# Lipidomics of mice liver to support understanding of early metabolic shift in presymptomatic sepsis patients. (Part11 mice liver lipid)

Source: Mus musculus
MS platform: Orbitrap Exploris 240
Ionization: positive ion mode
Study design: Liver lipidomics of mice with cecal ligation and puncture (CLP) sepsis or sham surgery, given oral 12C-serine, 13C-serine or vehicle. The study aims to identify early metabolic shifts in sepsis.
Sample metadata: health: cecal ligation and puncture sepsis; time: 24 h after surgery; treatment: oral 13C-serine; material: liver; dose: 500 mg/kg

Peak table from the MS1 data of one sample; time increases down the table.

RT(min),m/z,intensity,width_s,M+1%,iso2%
2.01,227.022,3.0e5,4,-,-
2.01,503.108,2.6e5,4,-,-
2.01,222.112,2.5e5,126,-,-
2.01,388.255,2.4e5,8,-,-
2.01,610.238,2.2e5,3,-,-
2.01,627.216,2.1e5,3,-,-
2.01,227.451,1.9e5,4,-,-
2.02,504.306,1.1e6,4,25,-
2.02,370.368,8.8e5,3,-,-
2.02,203.086,8.1e5,3,-,-
2.02,581.188,3.5e5,4,-,-
2.02,650.228,2.2e5,4,-,-
2.02,361.366,2.1e5,5,-,-
2.02,389.397,2.0e5,30,-,-
2.02,892.542,1.7e5,7,-,-
2.02,543.342,1.5e5,12,-,-
2.03,518.369,9.7e5,3,32,-
2.03,574.432,6.3e5,3,-,-
2.03,435.182,3.7e5,3,-,-
2.03,367.194,3.5e5,3,-,-
2.03,565.140,2.2e5,3,-,-
2.03,848.513,2.1e5,6,69,-
2.03,453.318,1.8e5,2,-,-
2.03,432.280,1.3e5,48,-,-
2.04,546.400,6.4e5,3,36,-
2.04,523.324,4.4e5,3,32,-
2.04,560.417,2.2e5,2,-,-
2.04,526.432,1.7e5,52,-,-
2.05,415.237,1.8e5,3,-,-
2.06,270.316,1.2e5,3,-,-
2.07,285.221,6.1e5,6,-,-
2.08,508.340,2.6e5,4,31,-
2.09,396.384,1.3e5,3,-,-
2.11,452.394,1.6e5,13,23,-
2.13,468.407,1.6e5,5,-,-
2.14,713.611,5.5e5,6,-,-
2.14,741.640,3.9e5,6,-,-
2.15,567.177,3.2e5,6,28,-
2.15,437.219,2.8e5,5,26,-
2.15,729.625,2.6e5,6,29,-
2.15,545.195,2.2e5,5,25,-
2.15,496.340,2.0e5,5,30,-
2.15,870.550,2.0e5,5,48,-
2.15,515.162,1.5e5,5,-,-
2.15,697.135,1.4e5,5,-,-
2.15,629.148,1.2e5,6,-,-
2.15,342.337,1.2e5,4,-,-
2.16,313.274,9.8e5,5,22,-
2.16,685.521,9.3e5,3,33,-
2.16,713.512,8.0e5,3,45,10
2.16,735.485,6.6e5,3,43,40
2.16,499.189,6.3e5,5,25,-
2.16,683.543,4.9e5,4,46,-
2.16,401.247,4.6e5,5,23,-
2.16,399.259,4.3e5,5,31,11
2.16,769.471,4.0e5,3,44,-
2.16,791.453,3.2e5,5,43,-
2.16,369.240,3.1e5,5,16,106
2.16,729.536,2.8e5,3,72,-
2.16,515.397,2.2e5,3,-,-
2.16,815.477,2.2e5,3,76,-
2.16,700.458,1.8e5,4,-,-
2.16,729.485,1.8e5,3,-,-
2.16,726.471,1.8e5,6,55,-
2.16,712.515,1.8e5,3,-,-
2.16,331.248,1.7e5,7,32,-
2.16,878.539,1.6e5,4,57,-
2.16,783.459,1.5e5,3,-,-
2.16,678.470,1.5e5,4,38,-
2.16,654.333,1.4e5,7,35,-
2.16,801.433,1.4e5,3,-,-
2.16,829.467,1.2e5,3,-,-
2.17,483.226,1.1e6,5,25,-
2.17,331.284,7.0e5,5,21,-
2.17,797.475,6.8e5,4,55,15
2.17,690.473,5.4e5,5,49,18
2.17,706.507,4.4e5,5,-,-
2.17,875.472,3.1e5,3,45,-
2.17,712.590,2.9e5,4,-,-
2.17,762.504,2.7e5,3,48,-
2.17,236.168,2.6e5,7,-,-
2.17,473.196,2.6e5,5,-,-
2.17,819.457,2.4e5,5,76,-
2.17,704.585,2.3e5,3,-,-
2.17,669.547,2.0e5,4,-,-
2.17,551.214,1.9e5,5,-,-
2.17,865.442,1.8e5,3,-,-
2.17,505.206,1.6e5,5,-,-
2.17,798.427,1.5e5,3,-,-
2.17,239.149,1.3e5,51,-,-
2.18,538.387,3.1e5,5,40,-
2.18,467.199,2.2e5,7,25,-
2.18,475.192,1.5e5,5,-,-
2.18,694.465,1.4e5,4,58,-
2.18,447.099,1.2e5,5,-,-
2.18,651.537,1.2e5,3,-,-
2.19,728.623,6.2e5,6,-,-
2.21,673.471,2.6e5,3,-,-
2.21,741.458,1.9e5,3,-,-
2.22,228.196,5.2e5,3,14,-
